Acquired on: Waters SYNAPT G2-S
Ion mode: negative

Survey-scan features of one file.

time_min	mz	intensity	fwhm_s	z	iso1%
18.99	295.184	3.9e2	15	-	-
18.99	485.326	3.4e2	67	-	-
18.99	207.109	3.3e2	52	-	-
18.99	411.306	3.1e2	145	-	-
18.99	329.190	2.9e2	15	-	-
18.99	171.074	2.6e2	32	-	-
18.99	144.055	2.6e2	26	-	-
18.99	610.525	2.5e2	38	-	-
18.99	439.361	2.3e2	24	-	-
18.99	529.398	2.2e2	21	-	-
19.04	267.158	3.8e2	95	-	-
19.04	206.999	3.6e2	171	-	-
19.04	201.119	3.6e2	84	-	-
19.04	214.056	2.8e2	32	-	-
19.04	533.264	2.6e2	41	-	-
19.04	238.075	2.2e2	26	-	-
19.09	339.172	3.0e2	18	-	-
19.09	322.209	2.9e2	96	-	-
19.09	517.168	2.7e2	29	-	-
19.09	479.135	2.3e2	26	-	-
19.14	291.077	4.1e2	130	-	-
19.14	92.940	3.5e2	148	-	-
19.14	298.243	3.4e2	38	-	-
19.14	585.330	3.3e2	102	-	-
19.14	477.304	3.2e2	35	-	-
19.14	227.076	3.0e2	46	-	-
19.14	244.988	3.0e2	70	-	-
19.14	502.826	2.8e2	26	-	-
19.14	322.888	2.8e2	46	-	-
19.14	387.275	2.8e2	81	-	-
19.14	223.138	2.7e2	90	-	-
19.14	232.934	2.1e2	32	-	-
19.14	401.909	2.0e2	29	-	-
19.19	298.127	3.3e2	87	-	-
19.19	199.103	2.6e2	23	-	-
19.19	415.304	2.5e2	52	-	-
19.19	327.120	2.3e2	23	-	-
19.19	184.897	2.3e2	20	-	-
19.19	497.310	2.2e2	38	-	-
19.24	364.867	4.0e2	148	-	-
